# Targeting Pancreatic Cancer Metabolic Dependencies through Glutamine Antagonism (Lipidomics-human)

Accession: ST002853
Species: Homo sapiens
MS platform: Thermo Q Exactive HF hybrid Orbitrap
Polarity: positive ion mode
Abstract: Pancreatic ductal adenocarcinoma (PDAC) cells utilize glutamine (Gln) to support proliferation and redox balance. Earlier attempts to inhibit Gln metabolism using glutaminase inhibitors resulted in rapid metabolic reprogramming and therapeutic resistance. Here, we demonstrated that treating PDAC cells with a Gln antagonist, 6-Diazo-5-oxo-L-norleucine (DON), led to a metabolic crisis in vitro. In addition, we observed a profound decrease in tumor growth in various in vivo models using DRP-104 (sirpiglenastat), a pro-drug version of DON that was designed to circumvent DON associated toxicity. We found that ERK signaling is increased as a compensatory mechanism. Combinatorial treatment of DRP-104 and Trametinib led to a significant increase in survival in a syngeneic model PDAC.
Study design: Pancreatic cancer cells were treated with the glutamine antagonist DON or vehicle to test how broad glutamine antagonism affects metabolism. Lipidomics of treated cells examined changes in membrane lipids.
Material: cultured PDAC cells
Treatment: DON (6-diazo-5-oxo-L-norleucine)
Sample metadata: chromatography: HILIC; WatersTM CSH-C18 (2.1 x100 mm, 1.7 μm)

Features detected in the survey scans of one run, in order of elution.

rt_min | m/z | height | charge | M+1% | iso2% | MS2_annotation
0.16 | 114.067 | 6.2e6 | 1 | 5 | - |
0.19 | 96.045 | 2.1e5 | - | - | - |
0.22 | 151.097 | 2.8e5 | 1 | 4 | - |
0.27 | 114.092 | 7.8e5 | - | - | - |
0.42 | 128.954 | 1.0e6 | - | - | - |
1.01 | 168.069 | 2.9e5 | 1 | 5 | - |
1.21 | 114.092 | 7.9e5 | - | - | - |
1.55 | 102.128 | 4.4e5 | 1 | 5 | - |
1.80 | 144.982 | 3.4e6 | - | - | - |
1.80 | 146.980 | 1.5e6 | 1 | 3 | - |
2.09 | 203.223 | 3.8e5 | 1 | 7 | - |
2.12 | 162.985 | 2.5e5 | - | - | - |
2.23 | 234.077 | 7.3e5 | 1 | 6 | 2 |
2.25 | 104.071 | 4.0e5 | - | - | - |
2.28 | 214.091 | 2.7e5 | - | - | - |
2.34 | 339.289 | 1.3e6 | 1 | 16 | - |
2.34 | 184.073 | 7.6e5 | - | - | - |
2.34 | 311.258 | 3.3e5 | 1 | 15 | - |
2.34 | 313.273 | 3.2e5 | 1 | 18 | - |
2.37 | 129.054 | 4.6e5 | - | - | - |
2.37 | 577.518 | 2.6e5 | 1 | 39 | - |
2.37 | 603.534 | 2.5e5 | 1 | 45 | - |
2.37 | 362.297 | 2.2e5 | 2 | 35 | - |
2.40 | 538.519 | 7.1e5 | 1 | 43 | - |
2.40 | 566.550 | 4.0e5 | 1 | 40 | - |
2.42 | 663.453 | 3.8e5 | 1 | 41 | - |
2.42 | 815.634 | 2.6e5 | - | - | - |
2.46 | 440.315 | 1.0e6 | 1 | 31 | - |
2.46 | 437.410 | 3.6e5 | 1 | 29 | - |
2.46 | 770.605 | 2.4e5 | 1 | 70 | - |
2.46 | 654.331 | 2.3e5 | 1 | 42 | - |
2.46 | 520.368 | 2.2e5 | 1 | 46 | - |
2.46 | 796.620 | 2.2e5 | 1 | 62 | 30 |
2.49 | 371.315 | 5.2e7 | 1 | 24 | 2 | Di(2-ethylhexyl) adipate, C22H42O4 [M+H]+
2.49 | 760.584 | 1.5e7 | 1 | 41 | 9 | PC 34:1, C42H82NO8P [M+H]+
2.49 | 786.600 | 9.2e6 | 1 | 42 | 10 | PC 36:2, C44H84NO8P [M+H]+
2.49 | 758.569 | 9.0e6 | 1 | 41 | - |
2.49 | 388.342 | 7.2e6 | 1 | 18 | 2 |
2.49 | 718.574 | 4.6e6 | 1 | 39 | 27 | PC O-32:1, C40H80NO7P [M+H]+
2.49 | 746.605 | 2.9e6 | 1 | 46 | 11 |
2.49 | 184.073 | 2.3e6 | 1 | 4 | - | C5H15NO4P+
2.49 | 416.373 | 2.1e6 | 1 | 24 | - |
2.49 | 129.055 | 1.7e6 | 1 | 5 | - |
2.49 | 784.584 | 1.2e6 | 1 | 42 | - |
2.49 | 111.044 | 7.3e5 | - | - | - |
2.49 | 772.620 | 6.5e5 | 1 | 42 | - |
2.49 | 387.279 | 6.4e5 | 1 | 27 | - |
2.49 | 241.180 | 5.4e5 | 1 | 16 | - |
2.49 | 391.284 | 5.1e5 | 1 | 27 | - |
2.49 | 716.557 | 4.4e5 | 1 | 49 | - |
2.49 | 794.605 | 4.2e5 | 1 | 61 | - |
2.49 | 808.583 | 3.9e5 | - | - | - |
2.49 | 690.542 | 3.8e5 | 1 | 46 | - |
2.49 | 716.522 | 3.5e5 | 1 | 52 | - |
2.49 | 756.553 | 3.3e5 | 1 | 51 | - |
2.49 | 774.637 | 2.9e5 | 1 | 58 | - |
2.49 | 449.265 | 2.8e5 | 1 | 28 | - |
2.49 | 409.378 | 2.6e5 | 1 | 37 | - |
2.49 | 810.599 | 2.5e5 | 1 | 55 | - |
2.49 | 792.589 | 2.3e5 | - | - | - |
2.49 | 398.305 | 2.1e5 | - | - | - |
2.49 | 440.409 | 2.1e5 | 1 | 37 | - |
2.52 | 732.553 | 1.4e7 | 1 | 41 | 8 |
2.52 | 366.373 | 4.1e6 | 1 | 22 | 3 |
2.52 | 706.538 | 2.8e6 | 1 | 40 | 11 | PC 30:0, C38H76NO8P [M+H]+
2.52 | 259.190 | 2.4e6 | 1 | 14 | - |
2.52 | 704.522 | 2.3e6 | 1 | 37 | - |
2.52 | 730.537 | 1.9e6 | 1 | 45 | - |
2.52 | 364.357 | 1.6e6 | 1 | 22 | - | C24H46NO+
2.52 | 101.060 | 1.6e6 | 1 | 4 | - | C5H9O2+
2.52 | 692.558 | 1.5e6 | 1 | 38 | 12 | PC O-30:0, C38H78NO7P [M+H]+
2.52 | 744.589 | 1.2e6 | 1 | 45 | - |
2.52 | 347.248 | 9.6e5 | 1 | 25 | - |
2.52 | 453.404 | 6.2e5 | 1 | 23 | - |
2.52 | 746.570 | 5.2e5 | 1 | 50 | - |
2.52 | 814.631 | 4.6e5 | - | - | - |
2.52 | 744.553 | 4.1e5 | 1 | 58 | - |
2.52 | 768.589 | 3.8e5 | 1 | 45 | - |
2.52 | 718.538 | 3.8e5 | 1 | 37 | - |
2.52 | 679.509 | 3.8e5 | - | - | - |
2.52 | 105.070 | 3.6e5 | - | - | - |
2.52 | 772.584 | 3.4e5 | 1 | 44 | - |
2.52 | 121.488 | 2.2e5 | - | - | - |
2.55 | 338.341 | 1.4e7 | 1 | 21 | 2 |
2.55 | 362.341 | 1.7e6 | 1 | 23 | - | C24H44NO+
2.55 | 354.336 | 1.7e6 | 1 | 25 | - |
2.55 | 425.373 | 8.5e5 | 1 | 32 | - |
2.55 | 452.321 | 8.1e5 | 1 | 27 | - |
2.55 | 83.050 | 7.4e5 | - | - | - |
2.55 | 147.065 | 7.4e5 | - | - | - |
2.55 | 504.337 | 6.6e5 | 1 | 33 | - |
2.55 | 397.378 | 4.3e5 | 1 | 24 | - |
2.55 | 336.326 | 3.6e5 | - | - | - |
2.55 | 371.446 | 3.5e5 | 1 | 21 | - |
2.55 | 782.568 | 3.3e5 | - | - | - |
2.55 | 477.296 | 2.2e5 | - | - | - |
2.55 | 256.850 | 2.2e5 | - | - | - |
2.57 | 312.326 | 2.4e6 | 1 | 21 | - | C20H42NO+
2.57 | 350.305 | 1.1e6 | 1 | 25 | - |
2.57 | 300.199 | 1.1e6 | 2 | 42 | - |
2.57 | 352.321 | 1.0e6 | 1 | 25 | - |
2.57 | 360.326 | 1.0e6 | 1 | 26 | - |
2.57 | 174.169 | 2.9e5 | - | - | - |
2.57 | 121.513 | 2.8e5 | - | - | - |
2.57 | 223.064 | 2.4e5 | - | - | - |
2.57 | 384.253 | 2.2e5 | - | - | - |
2.61 | 174.128 | 2.9e7 | 1 | 13 | 1 | 2,2,4-Trimethyl-1,2-dihydroquinoline, C12H15N [M+H]+
2.61 | 326.305 | 4.9e6 | 1 | 17 | - |
2.61 | 284.295 | 4.9e6 | 1 | 16 | - |
2.61 | 310.310 | 1.6e6 | 1 | 18 | - |
2.61 | 371.248 | 1.2e6 | - | - | - |
2.61 | 308.294 | 1.2e6 | 1 | 18 | - |
2.61 | 369.347 | 7.1e5 | 1 | 19 | - |
2.61 | 298.310 | 3.9e5 | 1 | 21 | - |
2.61 | 121.510 | 3.8e5 | - | - | - |
2.61 | 121.466 | 3.7e5 | - | - | - |
2.61 | 294.279 | 2.1e5 | - | - | - |
2.63 | 328.321 | 1.1e7 | 1 | 18 | 2 |
2.63 | 393.285 | 2.1e6 | 1 | 18 | - |
2.63 | 306.279 | 1.3e6 | 1 | 21 | - |
2.63 | 678.506 | 9.1e5 | - | - | - |
2.63 | 282.279 | 7.5e5 | 1 | 22 | - |
2.63 | 405.290 | 5.6e5 | 1 | 26 | - |
2.63 | 320.258 | 5.6e5 | 1 | 19 | - |
2.63 | 293.191 | 4.6e5 | 2 | 35 | - |
2.63 | 314.305 | 4.5e5 | 1 | 28 | - |
2.63 | 340.284 | 3.3e5 | 1 | 30 | - |
2.63 | 295.227 | 3.1e5 | 1 | 29 | - |
2.63 | 174.086 | 3.1e5 | - | - | - |
2.63 | 77.742 | 2.8e5 | - | - | - |
2.63 | 299.258 | 2.3e5 | - | - | - |
2.63 | 401.341 | 2.1e5 | 1 | 36 | - |
2.67 | 133.065 | 1.7e6 | 1 | 8 | - |
2.67 | 279.232 | 1.4e6 | 1 | 16 | - |
2.67 | 376.259 | 1.3e6 | 1 | 17 | - |
2.67 | 348.289 | 9.6e5 | 1 | 21 | - |
2.67 | 270.279 | 8.1e5 | 1 | 20 | - |
2.67 | 272.201 | 5.1e5 | 1 | 24 | - |
2.67 | 121.467 | 3.9e5 | - | - | - |
2.67 | 121.511 | 3.3e5 | - | - | - |
2.67 | 286.237 | 3.2e5 | - | - | - |
2.67 | 391.341 | 3.1e5 | 1 | 23 | - |
2.67 | 77.765 | 3.0e5 | - | - | - |
2.67 | 298.274 | 2.5e5 | - | - | - |
2.67 | 237.112 | 2.5e5 | - | - | - |
2.67 | 77.776 | 2.1e5 | - | - | - |
2.69 | 300.290 | 2.2e7 | 1 | 18 | 1 |
2.69 | 316.136 | 1.3e6 | 1 | 20 | - |
2.69 | 256.263 | 6.6e5 | 1 | 15 | - |
2.69 | 277.216 | 4.0e5 | - | - | - |
2.69 | 134.097 | 3.8e5 | - | - | - |
2.69 | 132.081 | 3.4e5 | - | - | - |
2.69 | 416.227 | 3.3e5 | - | - | - |
2.69 | 372.251 | 3.1e5 | - | - | - |
2.69 | 304.263 | 2.8e5 | - | - | - |
2.69 | 148.991 | 2.7e5 | - | - | - |
2.69 | 442.337 | 2.5e5 | - | - | - |
2.69 | 286.274 | 2.4e5 | - | - | - |
2.69 | 77.765 | 2.4e5 | - | - | - |
2.69 | 280.263 | 2.3e5 | - | - | - |
2.69 | 121.489 | 2.3e5 | - | - | - |
2.69 | 387.043 | 2.2e5 | - | - | - |
2.72 | 387.180 | 3.6e7 | 1 | 23 | 2 |
2.72 | 149.023 | 2.5e7 | 1 | 9 | - |
2.72 | 331.217 | 1.9e7 | 1 | 23 | 2 |
2.72 | 404.207 | 1.4e7 | 1 | 20 | 8 | C22H30NO6+
2.72 | 177.055 | 9.5e6 | 1 | 7 | - |
2.72 | 105.070 | 5.6e6 | 1 | 7 | - | C8H9+
2.72 | 267.123 | 3.3e6 | 1 | 13 | - | C14H19O5+
2.72 | 223.096 | 2.8e6 | 1 | 12 | - |
2.72 | 121.065 | 2.0e6 | 1 | 7 | - |
2.72 | 190.050 | 1.8e6 | 1 | 9 | - |
2.72 | 307.217 | 1.1e6 | 1 | 20 | - |
2.72 | 118.065 | 9.9e5 | 1 | 9 | - |
2.72 | 703.574 | 6.5e5 | 1 | 48 | - |
2.72 | 734.566 | 6.1e5 | - | - | - |
2.72 | 281.102 | 4.4e5 | - | - | - |
2.72 | 121.029 | 3.6e5 | - | - | - |
2.72 | 121.510 | 3.6e5 | - | - | - |
2.72 | 413.176 | 3.5e5 | 1 | 24 | - |
2.72 | 258.206 | 3.4e5 | - | - | - |
2.72 | 430.202 | 3.3e5 | - | - | - |
2.72 | 93.070 | 2.8e5 | - | - | - |
2.72 | 210.135 | 2.6e5 | - | - | - |
2.72 | 408.368 | 2.3e5 | - | - | - |
2.72 | 77.730 | 2.3e5 | - | - | - |
2.72 | 77.741 | 2.2e5 | - | - | - |
2.72 | 174.170 | 2.2e5 | - | - | - |
2.72 | 249.112 | 2.1e5 | - | - | - |
2.75 | 243.183 | 4.4e6 | 2 | 25 | - |
2.75 | 432.238 | 3.2e6 | 1 | 23 | - |
2.75 | 272.258 | 1.7e6 | 1 | 17 | - |
2.75 | 119.049 | 1.0e6 | - | - | - |
2.75 | 369.169 | 4.2e5 | 1 | 22 | - |
2.75 | 77.764 | 2.8e5 | - | - | - |
2.75 | 309.196 | 2.7e5 | - | - | - |
2.75 | 387.320 | 2.4e5 | - | - | - |
2.75 | 288.013 | 2.2e5 | - | - | - |
2.78 | 91.055 | 8.0e5 | - | - | - |
2.78 | 177.114 | 3.8e5 | - | - | - |
